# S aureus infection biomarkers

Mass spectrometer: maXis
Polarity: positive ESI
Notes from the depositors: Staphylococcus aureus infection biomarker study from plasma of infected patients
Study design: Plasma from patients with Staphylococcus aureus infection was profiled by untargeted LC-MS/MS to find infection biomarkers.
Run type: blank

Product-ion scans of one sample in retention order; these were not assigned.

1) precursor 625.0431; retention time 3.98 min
# m/z (Th)	Abund
622.0298	100
623.0319	36
540.0056	17
477.9899	7
558.0137	6
541.0076	5
393.9680	5
475.9940	4
455.9859	4
415.9727	3
331.9511	3
413.9800	3
351.9591	2

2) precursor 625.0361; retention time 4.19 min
# m/z (Th)	Abund
622.0291	100
623.0323	30
540.0056	16
477.9886	7
558.0159	6
475.9954	5
541.0054	4
455.9885	4
393.9706	4
331.9525	2
413.9778	2
415.9746	2
351.9597	2

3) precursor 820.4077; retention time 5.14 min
# m/z (Th)	Abund
207.1136	100
120.0802	98
129.1016	38
235.1023	26
159.0854	26
267.1479	22
244.0948	18
136.0754	16
226.1200	15
110.0696	15
233.1617	13
121.0836	13
187.0659	13
155.0806	12

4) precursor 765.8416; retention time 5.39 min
# m/z (Th)	Abund
120.0797	100
207.1123	92
184.0740	58
159.0913	42
235.1083	40
129.1012	34
130.0620	26
136.0741	25
208.1142	19
110.0707	16
201.0859	15
162.0907	15
310.1739	15
165.0551	13

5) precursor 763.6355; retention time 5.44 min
# m/z (Th)	Abund
184.0727	100
120.0804	16
207.1129	11
185.0781	11
129.1034	6
159.0878	5
136.0734	5
130.0664	4
235.1071	4
186.0837	3
200.1049	3
208.1130	3
121.0856	3
187.0738	2

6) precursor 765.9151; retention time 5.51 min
# m/z (Th)	Abund
207.1135	100
120.0796	70
159.0898	67
184.0711	55
235.1041	42
110.0702	36
129.1019	27
136.0761	25
130.0643	24
267.1504	21
173.0955	16
240.1376	15
227.1031	14
86.0937	14

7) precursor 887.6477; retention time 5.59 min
# m/z (Th)	Abund
207.1118	100
120.0808	58
235.1065	27
208.1167	21
364.1705	12
129.1026	12
136.0740	11
315.1188	10
267.1495	9
355.2004	8
452.1888	8
199.1067	7
143.0820	7
103.0559	7

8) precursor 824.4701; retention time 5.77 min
# m/z (Th)	Abund
207.1130	100
120.0788	60
235.1059	32
110.0680	24
159.0897	22
136.0760	21
208.1145	17
129.1035	15
382.1778	13
187.0713	13
364.1638	11
226.0791	11
162.0964	11
244.0887	10

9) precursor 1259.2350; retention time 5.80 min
# m/z (Th)	Abund
416.2150	100
248.1249	37
417.2151	36
270.1419	17
120.0788	16
441.2252	14
230.1144	13
440.2212	12
398.1814	11
147.0781	10
381.1848	9
399.1963	8
104.1058	8
136.0779	8

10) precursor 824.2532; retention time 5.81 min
# m/z (Th)	Abund
207.1122	100
120.0800	43
110.0717	22
235.1056	20
244.0957	19
129.1014	16
159.0867	16
208.1114	15
227.1048	12
184.0750	10
162.0925	10
141.0647	9
203.0626	9
129.0672	8

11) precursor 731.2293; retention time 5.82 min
# m/z (Th)	Abund
184.0728	100
207.1172	11
159.0907	11
130.0662	9
136.0747	8
332.1195	7
199.1228	5
244.1379	5
201.0887	5
310.1759	5
252.0970	5
140.0893	5
186.0804	5
191.1187	5

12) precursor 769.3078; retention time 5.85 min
# m/z (Th)	Abund
184.0729	100
207.1129	57
120.0814	40
110.0717	21
159.0884	18
129.1001	15
136.0767	15
227.1069	11
310.1807	10
315.1261	9
235.1091	9
130.0623	9
244.1349	8
171.0694	7

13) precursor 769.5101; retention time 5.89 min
# m/z (Th)	Abund
184.0731	100
207.1125	40
120.0813	25
129.1038	16
159.0906	13
110.0708	10
235.1077	10
184.0407	6
169.0983	6
186.0852	6
627.5395	5
121.0860	4
310.1747	4
141.0607	4

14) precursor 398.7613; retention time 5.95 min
# m/z (Th)	Abund
337.2042	100
319.1936	26
338.2116	24
163.0134	23
124.9988	20
339.2223	17
184.0726	17
331.2144	15
313.1974	14
355.2164	10
133.9692	10
337.1522	9
379.3199	8
295.1888	7

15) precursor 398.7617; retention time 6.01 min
# m/z (Th)	Abund
337.2046	100
163.0143	29
319.1896	27
339.2198	20
331.2099	18
338.2069	13
181.0259	12
184.0707	12
125.0027	10
313.2067	9
320.1956	8
295.1986	7
332.2089	7
340.2194	6

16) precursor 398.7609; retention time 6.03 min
# m/z (Th)	Abund
337.2027	100
338.2073	30
319.1957	25
331.2144	20
339.2196	15
163.0137	14
355.2125	12
124.9983	10
184.0744	10
357.2357	7
313.2005	7
320.2014	6
335.1943	5
116.9703	5

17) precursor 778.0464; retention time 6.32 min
# m/z (Th)	Abund
146.9818	100
597.4836	81
184.0724	58
721.4806	46
575.5048	38
598.4865	25
478.3306	25
502.3250	23
164.9932	15
503.3286	13
722.4799	13
479.3250	12
502.2842	9
576.5099	9

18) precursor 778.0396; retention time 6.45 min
# m/z (Th)	Abund
146.9806	100
597.4861	65
184.0727	55
721.4736	39
502.3298	30
575.5026	24
598.4893	23
478.3280	21
479.3376	12
504.3413	9
722.4724	9
576.5006	8
503.3333	8
599.4999	7

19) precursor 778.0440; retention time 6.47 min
# m/z (Th)	Abund
146.9808	100
597.4827	77
184.0722	55
721.4745	54
575.5020	40
478.3234	35
502.3217	25
598.4929	18
722.4692	13
504.3466	11
576.5071	9
503.3255	9
86.0959	9
123.1142	7

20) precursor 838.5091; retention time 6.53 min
# m/z (Th)	Abund
184.0732	100
780.5475	34
146.9796	29
575.5074	20
721.4893	18
597.4927	17
781.5485	16
782.5488	12
478.3262	11
598.4893	11
185.0756	10
722.4774	10
505.3478	8
723.4877	8

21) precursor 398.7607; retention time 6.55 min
# m/z (Th)	Abund
337.2049	100
319.1941	28
163.0146	18
339.2167	18
331.2120	17
338.2097	16
124.9991	16
184.0742	16
313.2041	8
258.0434	7
355.2112	7
335.1892	6
216.9758	6
337.1490	6

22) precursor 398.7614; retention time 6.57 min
# m/z (Th)	Abund
337.2037	100
163.0145	27
319.1908	24
339.2197	24
331.2127	22
338.2066	15
124.9973	13
216.9794	12
184.0712	10
321.2049	9
313.2070	9
355.2163	9
86.0963	9
181.0257	7

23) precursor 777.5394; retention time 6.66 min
# m/z (Th)	Abund
146.9800	100
184.0734	89
597.4836	64
721.4753	50
575.4989	46
502.3269	39
478.3317	38
576.5068	21
722.4745	16
598.4902	15
504.3413	14
503.3336	12
185.0770	12
479.3430	10

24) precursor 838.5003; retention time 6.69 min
# m/z (Th)	Abund
184.0744	100
146.9818	30
780.5503	21
781.5486	19
597.4839	19
575.5060	18
721.4708	15
478.3243	14
598.4886	9
782.5516	9
722.4826	9
599.5029	7
504.3432	6
723.4857	6

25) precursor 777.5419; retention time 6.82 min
# m/z (Th)	Abund
146.9813	100
184.0723	89
597.4840	73
721.4754	57
575.5040	54
502.3291	40
478.3280	29
503.3319	18
598.4854	15
504.3412	13
722.4835	13
576.5074	10
465.2393	9
479.3302	8

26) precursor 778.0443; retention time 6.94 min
# m/z (Th)	Abund
146.9809	100
597.4835	83
184.0724	69
721.4767	49
575.5027	42
478.3294	32
502.3257	27
598.4924	19
576.5105	16
722.4773	16
503.3276	11
504.3418	10
263.2374	9
479.3270	8

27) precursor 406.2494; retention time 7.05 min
# m/z (Th)	Abund
184.0716	100
163.0149	39
189.0087	22
335.1640	22
334.1672	16
170.9899	13
216.9757	12
164.9995	11
185.0078	11
262.2527	10
332.0335	10
86.0958	9
225.0353	9
355.1966	9

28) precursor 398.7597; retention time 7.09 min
# m/z (Th)	Abund
337.2028	100
319.1937	28
163.0143	26
339.2171	24
338.2073	19
331.2150	15
184.0723	13
124.9973	12
313.2014	10
181.0248	8
355.2101	8
340.2241	7
321.2068	6
335.1901	5

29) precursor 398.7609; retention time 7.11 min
# m/z (Th)	Abund
337.2024	100
319.1934	29
163.0162	26
339.2158	22
338.2057	17
355.2148	17
184.0735	17
124.9986	12
216.9772	11
86.0952	10
331.2137	10
313.2000	10
340.2184	7
181.0239	6

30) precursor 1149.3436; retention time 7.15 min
# m/z (Th)	Abund
184.0726	100
780.5458	28
758.5589	18
781.5460	14
721.4669	12
759.5778	10
760.5983	9
782.5677	9
185.0751	7
146.9799	7
599.4967	7
597.4843	6
575.4961	6
504.3585	4

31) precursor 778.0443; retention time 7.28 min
# m/z (Th)	Abund
184.0726	100
146.9808	93
597.4848	71
721.4777	55
575.5018	34
478.3297	19
722.4789	18
502.3266	16
598.4877	14
576.5062	9
185.0770	8
86.0967	7
239.2356	6
465.2350	6

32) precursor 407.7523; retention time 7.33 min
# m/z (Th)	Abund
184.0716	100
163.0142	48
335.1623	24
124.9968	23
189.0042	18
174.9894	16
334.1645	12
176.9862	12
157.0155	12
201.0057	11
143.0018	11
86.0968	10
181.0273	10
223.0221	10

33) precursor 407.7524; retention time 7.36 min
# m/z (Th)	Abund
184.0716	100
163.0143	60
189.0035	49
174.9882	30
124.9989	25
335.1618	19
334.1639	18
203.0189	15
264.2696	13
185.0100	12
256.0263	12
130.9988	12
161.0085	11
181.0543	11

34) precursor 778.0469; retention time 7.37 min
# m/z (Th)	Abund
184.0721	100
146.9814	87
597.4837	57
721.4792	41
575.5026	27
502.3265	16
478.3236	14
598.4852	12
576.5057	12
722.4780	12
504.3372	7
577.5138	6
479.3302	6
599.5034	5

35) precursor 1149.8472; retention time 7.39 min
# m/z (Th)	Abund
184.0726	100
780.5507	20
758.5663	12
781.5632	8
721.4763	8
760.5875	8
782.5593	8
597.4868	6
146.9830	6
185.0763	5
759.5728	5
783.5717	5
575.5035	3
478.3291	3

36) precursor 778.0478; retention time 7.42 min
# m/z (Th)	Abund
184.0727	100
146.9812	72
597.4847	51
721.4750	33
575.5002	27
478.3283	12
598.4871	12
722.4800	11
576.5043	11
185.0769	8
502.3268	8
479.3242	7
86.0952	6
504.3394	5

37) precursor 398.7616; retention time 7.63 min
# m/z (Th)	Abund
337.2026	100
184.0720	35
339.2191	33
163.0150	25
331.2144	22
319.1939	16
338.2070	16
124.9952	15
355.2161	14
216.9780	10
340.2219	9
198.9679	7
357.2262	7
313.2023	6

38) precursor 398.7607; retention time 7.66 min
# m/z (Th)	Abund
337.2025	100
339.2173	38
163.0134	38
184.0726	36
319.1969	27
338.2080	26
331.2136	26
313.2004	13
124.9973	12
340.2325	11
216.9731	11
321.2077	10
164.0241	9
357.2367	9

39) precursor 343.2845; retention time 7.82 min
# m/z (Th)	Abund
184.0721	100
264.2678	86
124.9992	31
265.2668	11
86.0967	10
185.0793	8
104.1085	6
147.0077	6
82.0584	6
151.0240	6
87.1033	5

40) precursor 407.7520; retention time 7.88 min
# m/z (Th)	Abund
184.0722	100
163.0149	60
174.9884	33
189.0045	32
181.0246	31
124.9968	30
190.9997	28
334.1669	27
203.0208	27
86.0973	21
185.0108	20
140.9877	19
102.0903	16
262.2493	16

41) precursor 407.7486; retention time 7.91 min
# m/z (Th)	Abund
184.0710	100
124.9995	43
163.0127	41
189.0041	30
185.0114	25
181.0242	21
335.1643	18
169.0169	18
333.1483	17
174.9896	15
170.9946	14
130.9980	14
140.9845	13
171.0288	13

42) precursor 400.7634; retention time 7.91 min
# m/z (Th)	Abund
184.0723	100
337.2027	26
124.9989	23
185.0785	11
339.2194	10
163.0142	9
86.0970	7
331.2137	7
234.0381	6
181.0276	6
357.2316	6
222.0163	6
216.9783	5
320.1917	4

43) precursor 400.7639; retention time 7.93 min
# m/z (Th)	Abund
184.0725	100
337.2053	18
339.2184	11
124.9980	11
216.9791	7
319.1939	7
264.2678	6
163.0133	6
357.2317	6
185.0724	5
133.9742	5
258.0049	5
86.0965	4
256.0009	3

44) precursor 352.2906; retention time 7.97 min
# m/z (Th)	Abund
184.0725	100
264.2665	51
124.9995	18
265.2680	11
185.0756	7
98.9838	4
86.0940	3
256.2598	3
236.2364	2

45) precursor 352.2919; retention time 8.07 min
# m/z (Th)	Abund
184.0724	100
264.2674	46
124.9984	17
265.2702	12
185.0733	6
256.2599	4
236.2361	4
86.0946	3
104.1068	2

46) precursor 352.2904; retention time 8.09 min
# m/z (Th)	Abund
184.0720	100
264.2675	53
124.9983	17
265.2692	10
185.0782	8
86.0945	5
82.0629	4
236.2381	2
98.9822	2

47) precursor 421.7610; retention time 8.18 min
# m/z (Th)	Abund
184.0724	100
163.0146	34
125.0005	26
191.0039	18
167.0015	15
189.0048	15
174.9891	14
185.0105	14
143.0000	13
171.0302	12
131.0016	11
159.0115	10
172.9850	10
227.0279	10

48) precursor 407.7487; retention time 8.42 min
# m/z (Th)	Abund
184.0716	100
124.9985	29
163.0128	16
185.0081	14
343.1919	10
189.0029	10
86.0948	9
181.0234	9
137.0001	9
203.0095	8
215.0199	8
335.1647	7
169.0346	7
187.0042	7

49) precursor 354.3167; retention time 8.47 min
# m/z (Th)	Abund
184.0710	100
264.2666	31
265.2689	13
86.0962	13
124.9986	13
236.2388	10
185.0733	6
263.2544	5

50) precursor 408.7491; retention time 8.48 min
# m/z (Th)	Abund
184.0728	100
343.1926	35
189.0065	25
176.9825	17
124.9979	16
163.0154	16
181.0246	13
187.0055	12
185.0247	12
155.0151	10
174.9893	10
191.0011	9
183.0309	8
361.1952	8

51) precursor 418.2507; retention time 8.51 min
# m/z (Th)	Abund
184.0728	100
163.0145	40
185.0101	32
174.9888	31
181.0219	30
86.0965	25
140.9831	23
125.0030	21
167.0003	19
169.0136	19
199.0237	18
189.0073	17
211.0180	17
142.9989	17

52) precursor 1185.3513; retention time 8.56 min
# m/z (Th)	Abund
184.0724	100
804.5531	18
782.5652	18
805.5610	9
745.4719	7
783.5764	7
806.5639	5
146.9794	5
185.0781	5
621.4880	5
808.5853	5
622.4816	4
599.4994	3
526.3275	3

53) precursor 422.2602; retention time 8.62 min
# m/z (Th)	Abund
184.0724	100
163.0154	43
124.9988	31
167.0016	30
174.9897	28
140.9834	28
189.0021	27
191.0034	23
148.9911	18
185.0135	14
181.0248	14
155.0003	13
205.0171	12
169.0135	12

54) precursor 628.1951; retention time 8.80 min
# m/z (Th)	Abund
355.0684	100
223.0623	63
299.0609	57
285.0085	56
225.0424	50
356.0710	45
359.0294	36
357.0670	19
300.0599	19
371.1005	18
224.0629	18
281.0497	13
373.0860	12
303.0209	10

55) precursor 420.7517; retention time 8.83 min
# m/z (Th)	Abund
184.0723	100
163.0136	66
189.0077	34
125.0007	25
199.0021	19
166.9978	17
154.9987	16
185.0072	16
161.0079	15
229.0362	15
174.9855	14
168.9749	13
223.0229	13
199.0266	12

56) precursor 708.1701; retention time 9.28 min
# m/z (Th)	Abund
184.0727	100
708.1682	39
185.0748	13
300.0606	6
356.0722	5
186.0781	5
358.0674	5
299.0624	4
287.0080	4
357.0689	4
355.0659	4
361.0224	4
225.0594	3
224.0626	3

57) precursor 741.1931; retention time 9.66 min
# m/z (Th)	Abund
184.0720	100
299.0604	82
359.0271	41
167.0550	33
239.0942	32
225.0431	22
415.0359	19
300.0620	17
360.0267	15
281.0493	11
355.0685	11
344.9754	11
301.0597	11
285.0077	9

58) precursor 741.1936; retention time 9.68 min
# m/z (Th)	Abund
299.0600	100
184.0719	82
167.0544	49
359.0259	49
239.0934	32
300.0607	28
225.0421	24
415.0343	18
344.9751	17
360.0272	15
355.0683	15
149.0435	13
281.0486	13
301.0598	10

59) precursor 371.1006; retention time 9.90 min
# m/z (Th)	Abund
285.0092	100
299.0597	43
266.9971	36
286.0085	31
268.9770	26
283.0285	21
303.0154	15
300.0613	14
287.0094	13
167.0564	12
269.9756	12
281.0475	11
169.0343	11
184.0789	9

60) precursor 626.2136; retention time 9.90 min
# m/z (Th)	Abund
623.0294	100
299.0605	81
355.0724	65
624.0374	46
225.0432	41
223.0634	40
285.0091	39
356.0720	31
357.0630	30
359.0248	26
224.0679	17
300.0610	17
281.0474	15
226.0438	15

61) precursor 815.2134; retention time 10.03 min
# m/z (Th)	Abund
355.0686	100
299.0607	80
184.0724	74
239.0939	60
167.0549	38
285.0092	32
359.0282	31
356.0700	30
225.0423	25
300.0618	20
415.0362	17
357.0670	15
240.0944	13
149.0435	13

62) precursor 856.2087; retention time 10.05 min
# m/z (Th)	Abund
856.2070	100
355.0676	53
356.0690	52
357.0652	50
299.0616	31
361.0239	30
359.0239	29
301.0600	28
360.0266	24
373.0920	23
358.0626	23
223.0613	22
300.0606	21
225.0408	17

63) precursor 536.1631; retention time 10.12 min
# m/z (Th)	Abund
299.0609	100
167.0540	45
282.2775	43
300.0607	26
281.0506	20
415.0371	17
239.0926	16
359.0270	10
281.2933	10
344.9785	10
301.0580	8
225.0430	8
149.0441	8
223.0643	8

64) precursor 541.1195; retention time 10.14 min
# m/z (Th)	Abund
541.1184	100
301.0593	6
167.0531	4
282.2782	4
300.0604	3
299.0591	3
302.0576	3
283.2790	3
168.0543	2
346.9735	2
361.0236	2
284.2886	2
239.0932	1
283.0392	1

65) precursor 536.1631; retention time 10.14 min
# m/z (Th)	Abund
299.0608	100
167.0551	47
282.2778	34
300.0618	28
344.9761	24
301.0575	16
281.0497	14
239.0929	12
415.0374	11
225.0422	10
149.0440	9
359.0307	9
345.9749	8
223.0611	8

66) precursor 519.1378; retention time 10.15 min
# m/z (Th)	Abund
299.0601	100
344.9746	32
225.0434	28
167.0531	27
300.0595	23
281.0544	17
301.0548	14
168.0566	12
149.0447	10
239.0947	9
285.0170	9
415.0251	9
346.9709	8
223.0604	8

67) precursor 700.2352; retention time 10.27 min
# m/z (Th)	Abund
355.0696	100
299.0593	54
285.0103	34
359.0301	29
356.0691	23
225.0428	17
223.0627	16
361.0251	13
371.0964	13
184.0699	12
357.0616	11
300.0627	11
281.0489	10
226.0418	9

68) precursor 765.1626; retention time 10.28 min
# m/z (Th)	Abund
184.0725	100
185.0779	13
627.5375	10
124.9999	5
357.0694	5
186.0805	4
705.1679	3
341.3110	3
705.2068	3
626.5231	3
625.5109	3
285.0056	3
299.0697	3
223.0646	2

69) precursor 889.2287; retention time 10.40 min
# m/z (Th)	Abund
359.0272	100
239.0941	89
299.0605	80
355.0670	71
429.0886	50
225.0404	48
285.0062	42
167.0550	33
356.0701	27
240.0922	24
300.0639	24
360.0256	23
361.0278	17
430.0958	17

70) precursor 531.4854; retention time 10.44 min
# m/z (Th)	Abund
531.4835	100
531.4193	10
531.3687	4

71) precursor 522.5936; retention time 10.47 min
# m/z (Th)	Abund
522.5924	100
522.5333	12

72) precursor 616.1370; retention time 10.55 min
# m/z (Th)	Abund
616.1380	100
357.0675	63
358.0678	54
241.0909	41
359.0641	41
287.0069	41
239.0920	38
285.0087	37
356.0695	35
167.0557	34
301.0579	34
240.0958	32
300.0628	32
302.0591	29

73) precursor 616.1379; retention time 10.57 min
# m/z (Th)	Abund
357.0718	100
358.0638	90
616.1368	88
287.0084	84
240.0952	76
301.0616	57
285.0096	57
239.0908	54
288.0095	53
167.0562	52
241.0937	47
286.0088	46
356.0668	46
289.0049	42

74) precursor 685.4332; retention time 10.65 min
# m/z (Th)	Abund
685.4315	100
685.3397	4

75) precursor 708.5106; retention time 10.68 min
# m/z (Th)	Abund
551.3275	100
495.2640	94
607.3870	76
663.4443	47
552.3285	43
608.3872	35
439.1985	26
496.2706	24
664.4553	18
553.3289	9
440.2041	9
497.2690	9
551.2281	8
383.1319	8

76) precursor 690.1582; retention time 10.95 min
# m/z (Th)	Abund
690.1580	100
361.0298	50
239.0924	40
360.0290	39
225.0421	36
167.0534	36
357.0666	33
241.0980	29
359.0259	27
362.0243	25
301.0559	24
358.0677	23
240.0958	22
242.0907	20

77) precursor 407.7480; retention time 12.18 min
# m/z (Th)	Abund
184.0725	100
163.0151	85
189.0045	62
124.9985	49
174.9893	44
185.0096	29
191.0009	26
170.9949	26
181.0232	24
335.1655	24
203.0216	22
142.9990	19
86.0956	18
157.0151	16

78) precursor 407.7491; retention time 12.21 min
# m/z (Th)	Abund
184.0727	100
163.0148	88
335.1660	56
124.9991	55
189.0047	45
174.9892	36
333.1501	26
185.0091	24
181.0250	23
334.1663	20
191.0006	18
170.9946	16
140.9864	16
86.0953	16

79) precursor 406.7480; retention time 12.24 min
# m/z (Th)	Abund
335.1667	100
163.0142	86
184.0725	61
333.1507	49
124.9993	47
189.0052	26
336.1681	25
351.1609	24
86.0955	21
181.0268	19
331.1347	19
174.9881	17
256.0022	17
255.0692	16

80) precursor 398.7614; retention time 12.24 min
# m/z (Th)	Abund
337.2036	100
319.1924	25
163.0152	20
338.2060	20
331.2146	14
355.2150	12
184.0730	11
124.9986	9
313.2047	8
339.2170	8
216.9792	8
181.0265	6
133.9709	6
320.1968	5

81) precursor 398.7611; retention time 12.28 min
# m/z (Th)	Abund
337.2052	100
319.1929	35
163.0149	22
331.2135	19
133.9695	18
124.9979	13
115.9591	13
338.2088	12
184.0735	9
355.2187	9
339.2180	9
151.9793	7
216.9760	6
320.1967	6

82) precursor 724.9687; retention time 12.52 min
# m/z (Th)	Abund
701.9507	100
703.9506	42
683.9391	23
702.9592	20
711.9439	15
582.0143	14
681.9527	12
713.9485	9
685.9459	9
602.0074	8
622.0228	8
704.9480	7
712.9391	7
682.9481	5
